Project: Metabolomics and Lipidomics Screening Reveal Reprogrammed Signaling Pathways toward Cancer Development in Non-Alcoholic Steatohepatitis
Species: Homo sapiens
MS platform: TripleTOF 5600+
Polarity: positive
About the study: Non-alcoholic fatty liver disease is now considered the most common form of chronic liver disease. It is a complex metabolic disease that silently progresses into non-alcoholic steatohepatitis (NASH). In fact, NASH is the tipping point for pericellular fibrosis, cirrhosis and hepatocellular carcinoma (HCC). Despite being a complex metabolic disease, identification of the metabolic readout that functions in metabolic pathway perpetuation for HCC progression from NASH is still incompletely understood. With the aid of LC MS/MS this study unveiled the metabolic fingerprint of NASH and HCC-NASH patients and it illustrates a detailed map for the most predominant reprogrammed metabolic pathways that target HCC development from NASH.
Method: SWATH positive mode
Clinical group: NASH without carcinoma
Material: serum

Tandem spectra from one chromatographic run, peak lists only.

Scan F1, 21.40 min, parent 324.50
309.239 [1.000]
291.231 [0.717]
151.095 [0.525]
304.298 [0.438]
147.077 [0.375]
281.237 [0.297]
313.231 [0.279]
317.251 [0.263]
95.084 [0.260]
307.248 [0.260]
57.069 [0.260]
263.240 [0.251]
121.101 [0.250]
111.114 [0.247]
311.292 [0.238]
317.113 [0.229]
310.241 [0.226]
119.084 [0.225]
249.188 [0.219]
312.360 [0.217]
199.167 [0.213]
305.239 [0.208]
81.068 [0.204]
91.052 [0.198]
109.100 [0.197]
320.284 [0.184]
89.059 [0.182]
69.068 [0.181]
165.124 [0.174]
189.164 [0.173]
301.220 [0.173]
319.278 [0.172]
321.268 [0.172]
139.107 [0.170]
149.021 [0.169]
98.983 [0.167]

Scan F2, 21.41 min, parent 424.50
421.337 [1.000]
403.322 [0.981]
239.150 [0.850]
405.332 [0.777]
419.319 [0.638]
385.312 [0.623]
415.344 [0.610]
417.368 [0.480]
401.315 [0.405]
133.089 [0.398]
387.326 [0.396]
422.337 [0.395]
377.317 [0.347]
413.339 [0.315]
383.296 [0.315]
373.310 [0.304]
404.322 [0.293]
359.292 [0.286]
207.174 [0.283]
406.333 [0.282]
361.307 [0.277]
225.184 [0.271]
391.322 [0.267]
389.330 [0.260]
407.328 [0.256]
411.318 [0.238]
189.163 [0.230]
409.318 [0.217]
375.322 [0.206]
166.086 [0.205]
207.211 [0.204]
267.232 [0.180]
420.316 [0.176]
301.236 [0.161]
185.078 [0.152]

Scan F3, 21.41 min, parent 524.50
503.402 [1.000]
509.377 [0.919]
501.390 [0.847]
505.326 [0.673]
519.401 [0.578]
515.367 [0.562]
475.378 [0.562]
517.383 [0.502]
507.351 [0.497]
513.354 [0.497]
504.408 [0.478]
510.382 [0.399]
473.361 [0.381]
491.373 [0.378]
485.393 [0.362]
502.395 [0.361]
506.339 [0.359]
493.388 [0.328]
467.388 [0.303]
457.363 [0.283]
521.413 [0.268]
277.215 [0.265]
281.049 [0.250]
279.231 [0.249]
499.374 [0.246]
483.380 [0.245]
520.406 [0.238]
391.298 [0.235]
518.388 [0.234]
339.249 [0.233]
476.378 [0.224]
508.361 [0.219]
405.300 [0.219]
487.380 [0.217]
514.355 [0.216]
377.268 [0.215]

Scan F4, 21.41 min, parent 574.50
559.383 [1.000]
557.369 [0.786]
560.390 [0.424]
561.408 [0.408]
551.369 [0.401]
558.373 [0.331]
552.401 [0.294]
517.390 [0.237]
519.403 [0.237]
555.351 [0.234]
563.329 [0.233]
571.334 [0.229]
279.231 [0.183]
550.627 [0.180]
553.409 [0.176]
570.450 [0.176]
537.409 [0.149]
559.463 [0.142]
563.425 [0.141]
535.401 [0.139]
564.348 [0.138]
556.345 [0.137]
569.307 [0.135]
567.282 [0.131]
520.404 [0.122]
572.342 [0.116]
501.391 [0.114]
562.415 [0.104]
569.426 [0.101]
553.331 [0.099]
571.439 [0.095]
565.342 [0.093]
521.417 [0.092]
375.323 [0.090]
550.358 [0.079]
565.434 [0.079]

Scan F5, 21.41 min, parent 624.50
619.482 [1.000]
617.456 [0.828]
603.414 [0.741]
605.436 [0.732]
620.476 [0.727]
621.411 [0.700]
610.187 [0.677]
601.385 [0.645]
615.449 [0.595]
616.407 [0.552]
607.448 [0.530]
614.475 [0.518]
618.424 [0.466]
355.070 [0.464]
609.462 [0.454]
613.324 [0.438]
606.427 [0.431]
611.185 [0.420]
619.351 [0.383]
604.419 [0.348]
613.434 [0.323]
591.456 [0.323]
589.447 [0.312]
622.420 [0.305]
615.352 [0.298]
612.175 [0.287]
611.318 [0.282]
184.072 [0.268]
602.419 [0.238]
608.446 [0.237]
573.449 [0.230]
356.072 [0.201]
600.426 [0.196]
611.429 [0.186]
279.231 [0.175]

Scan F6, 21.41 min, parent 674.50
184.074 [1.000]
661.409 [0.246]
663.440 [0.235]
664.424 [0.214]
653.440 [0.198]
658.510 [0.191]
657.431 [0.177]
665.425 [0.165]
651.454 [0.153]
655.432 [0.136]
650.450 [0.135]
667.415 [0.129]
647.360 [0.099]
660.414 [0.098]
659.500 [0.091]
659.385 [0.088]
654.439 [0.078]
656.428 [0.067]
669.428 [0.062]
670.448 [0.062]
666.430 [0.060]
662.417 [0.060]
652.456 [0.055]
671.410 [0.053]
648.360 [0.053]
659.439 [0.053]
668.433 [0.052]
662.514 [0.049]
429.088 [0.049]
651.293 [0.048]

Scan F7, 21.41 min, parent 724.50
701.554 [1.000]
184.071 [0.822]
702.557 [0.632]
703.560 [0.248]
185.076 [0.188]
680.434 [0.103]
681.439 [0.054]
704.554 [0.052]
664.460 [0.036]
709.435 [0.035]
540.474 [0.033]
682.443 [0.030]

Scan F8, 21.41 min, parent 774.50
758.565 [1.000]
759.568 [0.660]
760.579 [0.458]
184.071 [0.344]
761.586 [0.177]
762.583 [0.071]
766.574 [0.069]
737.448 [0.066]
770.508 [0.066]
185.075 [0.060]
768.580 [0.057]
767.567 [0.038]
772.548 [0.036]

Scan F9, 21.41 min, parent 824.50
810.595 [1.000]
808.578 [0.905]
822.540 [0.795]
806.563 [0.675]
820.526 [0.638]
811.621 [0.633]
184.072 [0.612]
809.587 [0.494]
821.527 [0.356]
807.569 [0.303]
812.599 [0.284]
804.546 [0.272]
805.552 [0.197]
814.560 [0.192]
818.595 [0.147]
800.539 [0.146]
761.440 [0.140]
801.552 [0.132]
815.553 [0.126]
763.459 [0.114]
817.562 [0.111]
816.575 [0.108]
819.595 [0.102]
812.661 [0.097]
813.595 [0.073]
764.453 [0.069]
811.494 [0.066]
550.519 [0.064]
568.529 [0.064]
765.477 [0.057]
185.073 [0.052]
739.511 [0.049]
758.570 [0.049]
747.481 [0.049]

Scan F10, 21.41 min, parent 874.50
599.506 [1.000]
850.559 [0.726]
859.557 [0.686]
851.562 [0.635]
796.523 [0.615]
857.573 [0.562]
855.567 [0.526]
867.526 [0.483]
864.545 [0.481]
856.516 [0.471]
869.543 [0.456]
854.506 [0.451]
184.075 [0.437]
872.477 [0.400]
861.533 [0.389]
853.526 [0.386]
600.507 [0.363]
856.570 [0.359]
865.531 [0.352]
870.518 [0.343]
860.552 [0.342]
860.625 [0.342]
798.547 [0.320]
739.511 [0.317]
854.595 [0.286]
855.485 [0.286]
858.610 [0.268]
872.563 [0.261]
866.580 [0.259]
857.497 [0.257]
866.513 [0.250]
861.671 [0.249]
870.564 [0.242]
780.558 [0.238]
603.535 [0.233]
863.528 [0.232]

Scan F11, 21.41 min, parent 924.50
796.541 [1.000]
906.519 [0.829]
922.511 [0.738]
917.478 [0.664]
740.498 [0.642]
904.590 [0.635]
887.563 [0.632]
900.555 [0.612]
915.585 [0.595]
915.409 [0.568]
797.535 [0.554]
487.339 [0.553]
912.528 [0.544]
489.359 [0.539]
798.553 [0.532]
627.535 [0.531]
905.564 [0.522]
910.598 [0.521]
505.334 [0.513]
921.614 [0.501]
908.654 [0.495]
902.409 [0.494]
908.546 [0.470]
902.659 [0.469]
503.326 [0.455]
913.427 [0.428]
913.526 [0.427]
914.560 [0.427]
912.427 [0.426]
912.632 [0.425]
895.486 [0.420]
903.540 [0.401]
799.497 [0.397]
465.373 [0.388]
909.553 [0.379]
916.543 [0.378]

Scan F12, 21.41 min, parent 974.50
965.622 [1.000]
505.333 [0.934]
543.296 [0.868]
529.329 [0.841]
473.359 [0.713]
547.320 [0.684]
967.632 [0.677]
964.425 [0.656]
499.281 [0.654]
551.314 [0.616]
969.605 [0.615]
489.363 [0.614]
563.277 [0.606]
510.371 [0.590]
955.560 [0.586]
956.561 [0.583]
535.349 [0.576]
531.364 [0.557]
527.309 [0.552]
541.270 [0.543]
959.690 [0.543]
963.621 [0.543]
952.665 [0.540]
546.300 [0.509]
964.661 [0.498]
957.630 [0.495]
471.251 [0.490]
957.453 [0.475]
525.289 [0.469]
515.239 [0.465]
515.325 [0.465]
569.303 [0.454]
509.393 [0.446]
503.305 [0.442]
475.340 [0.431]
968.640 [0.431]

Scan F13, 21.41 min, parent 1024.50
1005.580 [1.000]
1009.666 [0.870]
531.336 [0.775]
1015.657 [0.675]
1007.640 [0.673]
1003.648 [0.655]
1018.694 [0.630]
1017.657 [0.629]
1019.590 [0.626]
1007.472 [0.623]
548.339 [0.619]
547.342 [0.607]
549.320 [0.593]
553.326 [0.584]
567.289 [0.579]
541.271 [0.577]
573.310 [0.570]
515.304 [0.564]
1010.653 [0.557]
563.312 [0.552]
1013.703 [0.542]
509.380 [0.501]
543.273 [0.495]
545.306 [0.494]
525.361 [0.486]
569.297 [0.481]
1019.720 [0.462]
597.357 [0.428]
1016.675 [0.427]
1000.687 [0.424]
533.363 [0.419]
527.312 [0.416]
551.315 [0.414]
1011.741 [0.411]
1001.705 [0.408]
1015.596 [0.393]

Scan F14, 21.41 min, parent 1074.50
1059.671 [1.000]
1055.664 [0.905]
567.283 [0.867]
569.297 [0.761]
1072.664 [0.624]
1067.534 [0.622]
1065.713 [0.621]
1060.615 [0.619]
1053.676 [0.576]
595.318 [0.572]
1069.663 [0.565]
1062.702 [0.547]
579.346 [0.534]
571.331 [0.520]
1066.719 [0.510]
1051.545 [0.506]
1051.696 [0.490]
1058.581 [0.490]
635.276 [0.466]
1064.762 [0.455]
1056.621 [0.453]
551.306 [0.443]
796.503 [0.442]
565.264 [0.438]
615.339 [0.430]
563.302 [0.423]
1067.750 [0.420]
1052.672 [0.418]
613.325 [0.416]
607.244 [0.412]
739.527 [0.410]
597.337 [0.396]
1061.632 [0.384]
1063.641 [0.384]
1064.666 [0.383]
1057.627 [0.380]

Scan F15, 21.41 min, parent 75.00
59.048 [1.000]
53.001 [0.190]
60.049 [0.120]
61.026 [0.116]
53.038 [0.093]
69.041 [0.090]
55.051 [0.082]
70.062 [0.039]
56.048 [0.038]
65.038 [0.035]
50.014 [0.031]
73.065 [0.031]
52.022 [0.030]

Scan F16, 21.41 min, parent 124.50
59.050 [1.000]
118.088 [0.890]
65.039 [0.426]
58.066 [0.325]
108.080 [0.319]
73.066 [0.296]
121.029 [0.235]
107.075 [0.193]
77.039 [0.192]
91.054 [0.169]
59.073 [0.166]
122.095 [0.165]
79.055 [0.145]
72.082 [0.143]
114.090 [0.129]
119.089 [0.122]
106.066 [0.120]
103.057 [0.113]
70.067 [0.109]
55.055 [0.107]
67.047 [0.103]
109.010 [0.102]
122.040 [0.093]
121.089 [0.091]
117.071 [0.091]
92.051 [0.089]
53.040 [0.088]
60.049 [0.087]
110.083 [0.078]
93.057 [0.077]
93.037 [0.067]
78.033 [0.061]
120.041 [0.061]
100.079 [0.060]
109.103 [0.058]
107.044 [0.058]

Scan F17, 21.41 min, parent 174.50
158.155 [1.000]
149.025 [0.328]
135.101 [0.193]
102.091 [0.159]
158.098 [0.143]
171.095 [0.140]
159.158 [0.137]
135.044 [0.129]
120.080 [0.122]
156.080 [0.116]
105.071 [0.105]
172.104 [0.104]
147.117 [0.102]
91.055 [0.102]
150.034 [0.100]
132.086 [0.099]
163.038 [0.099]
163.128 [0.095]
73.064 [0.095]
121.030 [0.095]
109.102 [0.090]
93.065 [0.088]
59.050 [0.087]
152.137 [0.087]
57.069 [0.085]
151.126 [0.084]
171.150 [0.080]
121.106 [0.080]
129.066 [0.080]
119.089 [0.079]
67.054 [0.078]
115.056 [0.078]
122.064 [0.075]
170.100 [0.074]
143.077 [0.073]
55.054 [0.073]

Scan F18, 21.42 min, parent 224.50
205.160 [1.000]
149.023 [0.975]
220.185 [0.457]
159.065 [0.269]
206.162 [0.264]
217.107 [0.258]
219.180 [0.251]
91.054 [0.240]
119.087 [0.226]
121.102 [0.226]
93.069 [0.208]
145.102 [0.204]
81.071 [0.201]
173.079 [0.193]
67.053 [0.189]
133.102 [0.189]
129.068 [0.186]
163.150 [0.181]
79.054 [0.179]
161.135 [0.177]
95.086 [0.176]
131.087 [0.159]
105.071 [0.156]
135.081 [0.156]
203.143 [0.156]
177.130 [0.149]
207.166 [0.146]
69.071 [0.143]
107.086 [0.141]
77.041 [0.132]
201.143 [0.131]
149.097 [0.130]
155.075 [0.129]
177.054 [0.127]
121.029 [0.123]
109.104 [0.120]

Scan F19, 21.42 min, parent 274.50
149.023 [1.000]
256.262 [0.168]
150.025 [0.109]
205.084 [0.073]
81.071 [0.048]
263.235 [0.046]
270.278 [0.044]
57.069 [0.039]
121.026 [0.039]
95.086 [0.034]

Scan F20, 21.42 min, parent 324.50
309.242 [1.000]
304.300 [0.284]
291.230 [0.246]
151.096 [0.217]
307.248 [0.172]
281.243 [0.165]
301.139 [0.154]
147.078 [0.130]
310.244 [0.119]
245.227 [0.118]
123.115 [0.118]
95.086 [0.117]
263.241 [0.112]
69.070 [0.111]
279.233 [0.108]
312.360 [0.106]
249.187 [0.104]
133.095 [0.103]
285.247 [0.101]
121.102 [0.098]
147.115 [0.095]
311.292 [0.095]
111.117 [0.091]
149.132 [0.090]
91.055 [0.089]
135.117 [0.089]
256.267 [0.088]
321.310 [0.088]
119.085 [0.087]
145.102 [0.085]
199.163 [0.084]
97.101 [0.082]
89.060 [0.080]
175.150 [0.079]
271.230 [0.078]
83.085 [0.077]

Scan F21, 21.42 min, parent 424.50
239.149 [1.000]
421.339 [0.894]
403.327 [0.855]
405.336 [0.672]
385.309 [0.668]
415.352 [0.634]
419.315 [0.481]
401.312 [0.461]
133.091 [0.421]
225.185 [0.411]
377.316 [0.396]
417.349 [0.383]
359.293 [0.352]
389.321 [0.350]
387.323 [0.347]
207.172 [0.341]
383.295 [0.329]
373.304 [0.296]
411.322 [0.295]
361.310 [0.291]
422.342 [0.274]
413.338 [0.272]
404.328 [0.266]
391.316 [0.265]
409.307 [0.227]
189.162 [0.217]
267.233 [0.215]
207.210 [0.205]
420.332 [0.201]
249.223 [0.186]
185.080 [0.183]
407.336 [0.181]
375.321 [0.177]
120.081 [0.164]
123.116 [0.163]
406.346 [0.161]

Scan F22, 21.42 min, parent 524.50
509.382 [1.000]
501.397 [0.985]
503.409 [0.910]
505.334 [0.732]
519.407 [0.663]
515.376 [0.641]
507.352 [0.621]
513.361 [0.618]
517.392 [0.585]
475.383 [0.524]
504.416 [0.519]
502.400 [0.423]
485.403 [0.387]
473.367 [0.366]
503.319 [0.365]
493.391 [0.359]
510.388 [0.349]
506.340 [0.337]
520.407 [0.334]
521.418 [0.325]
491.378 [0.301]
516.376 [0.299]
467.391 [0.298]
514.364 [0.293]
499.384 [0.281]
511.374 [0.281]
457.368 [0.260]
281.053 [0.254]
483.386 [0.252]
339.257 [0.248]
518.392 [0.245]
508.361 [0.245]
279.235 [0.243]
277.218 [0.231]
476.387 [0.227]
405.303 [0.218]

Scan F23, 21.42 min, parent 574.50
559.385 [1.000]
557.371 [0.750]
560.390 [0.483]
551.370 [0.443]
561.400 [0.417]
558.378 [0.375]
553.385 [0.292]
555.353 [0.270]
552.411 [0.251]
519.406 [0.223]
571.337 [0.221]
565.398 [0.221]
562.410 [0.214]
517.396 [0.208]
563.428 [0.197]
550.632 [0.191]
279.233 [0.175]
569.307 [0.169]
567.293 [0.161]
537.415 [0.156]
571.423 [0.136]
556.349 [0.134]
570.455 [0.133]
572.343 [0.132]
563.335 [0.128]
559.472 [0.123]
550.367 [0.120]
535.402 [0.117]
561.483 [0.116]
518.396 [0.111]
501.392 [0.101]
547.433 [0.096]
520.408 [0.095]
569.431 [0.092]
533.392 [0.091]
554.415 [0.087]

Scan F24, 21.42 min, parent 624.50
619.481 [1.000]
620.483 [0.848]
621.435 [0.828]
610.189 [0.758]
615.447 [0.688]
607.450 [0.657]
617.457 [0.657]
605.436 [0.607]
609.462 [0.600]
603.425 [0.535]
355.074 [0.528]
613.331 [0.491]
614.488 [0.484]
611.189 [0.479]
616.432 [0.477]
601.399 [0.436]
611.333 [0.433]
612.186 [0.423]
608.452 [0.402]
602.416 [0.362]
618.452 [0.353]
622.426 [0.334]
604.423 [0.331]
606.434 [0.327]
589.444 [0.323]
573.453 [0.305]
613.440 [0.295]
615.361 [0.277]
591.465 [0.274]
279.233 [0.255]
184.075 [0.249]
611.430 [0.244]
617.375 [0.239]
567.283 [0.212]
603.498 [0.206]
612.376 [0.204]

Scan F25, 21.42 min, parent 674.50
184.074 [1.000]
663.434 [0.237]
658.502 [0.215]
661.407 [0.205]
665.428 [0.201]
657.424 [0.194]
653.443 [0.182]
655.410 [0.161]
651.449 [0.133]
664.406 [0.115]
671.402 [0.103]
650.446 [0.100]
669.405 [0.098]
662.456 [0.094]
647.355 [0.093]
659.389 [0.090]
666.446 [0.086]
654.434 [0.076]
667.449 [0.073]
660.410 [0.071]
659.505 [0.068]
661.521 [0.067]
652.461 [0.065]
648.362 [0.065]
651.282 [0.050]
659.452 [0.049]
641.479 [0.048]
667.389 [0.047]
429.093 [0.045]
670.483 [0.043]
664.459 [0.043]

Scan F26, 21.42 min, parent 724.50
701.557 [1.000]
184.072 [0.779]
702.562 [0.565]
703.564 [0.201]
185.075 [0.181]
680.441 [0.098]
704.554 [0.071]
681.433 [0.050]
706.542 [0.034]
664.466 [0.033]

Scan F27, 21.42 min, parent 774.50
758.568 [1.000]
759.572 [0.650]
760.581 [0.457]
184.072 [0.343]
761.586 [0.189]
185.076 [0.076]
737.449 [0.070]
766.574 [0.061]
767.569 [0.057]
762.585 [0.057]
770.523 [0.052]
772.564 [0.042]
771.523 [0.039]
768.586 [0.037]
739.455 [0.033]

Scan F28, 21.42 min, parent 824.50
810.606 [1.000]
808.588 [0.831]
822.545 [0.719]
184.074 [0.617]
820.531 [0.577]
806.570 [0.577]
811.631 [0.541]
809.592 [0.484]
821.540 [0.366]
807.581 [0.312]
812.622 [0.294]
804.551 [0.292]
805.551 [0.191]
815.560 [0.175]
800.551 [0.159]
814.564 [0.146]
818.598 [0.123]
816.585 [0.103]
761.456 [0.096]
817.548 [0.094]
763.476 [0.093]
802.573 [0.086]
550.522 [0.083]
801.549 [0.083]
185.077 [0.068]
813.661 [0.065]
762.469 [0.055]
819.611 [0.051]
764.467 [0.046]
813.518 [0.044]
787.482 [0.044]
803.515 [0.043]

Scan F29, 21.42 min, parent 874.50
872.548 [1.000]
855.537 [0.923]
850.602 [0.773]
856.540 [0.668]
854.508 [0.631]
866.511 [0.609]
859.551 [0.600]
796.544 [0.584]
851.563 [0.548]
853.528 [0.493]
871.579 [0.440]
599.502 [0.430]
870.514 [0.426]
858.578 [0.402]
867.527 [0.396]
857.558 [0.395]
852.622 [0.351]
797.529 [0.319]
852.539 [0.302]
851.632 [0.281]
865.502 [0.275]
861.514 [0.254]
871.473 [0.248]
184.074 [0.238]
600.502 [0.236]
863.459 [0.234]
798.539 [0.231]
870.576 [0.228]
861.662 [0.226]
822.528 [0.220]
862.681 [0.213]
864.547 [0.212]
870.734 [0.212]
780.556 [0.208]
869.590 [0.206]
863.611 [0.205]

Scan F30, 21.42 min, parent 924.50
905.543 [1.000]
916.570 [0.728]
911.555 [0.688]
920.462 [0.621]
917.441 [0.603]
906.611 [0.582]
903.517 [0.564]
922.529 [0.535]
921.523 [0.495]
900.621 [0.491]
461.327 [0.478]
901.526 [0.456]
918.982 [0.443]
906.260 [0.440]
487.349 [0.414]
920.643 [0.410]
739.528 [0.398]
798.534 [0.397]
915.034 [0.390]
908.493 [0.370]
904.477 [0.353]
907.423 [0.353]
901.607 [0.351]
922.008 [0.321]
915.451 [0.320]
902.638 [0.318]
911.615 [0.318]
907.499 [0.316]
473.318 [0.293]
505.271 [0.288]
921.371 [0.286]
919.536 [0.284]
477.324 [0.280]
796.538 [0.280]
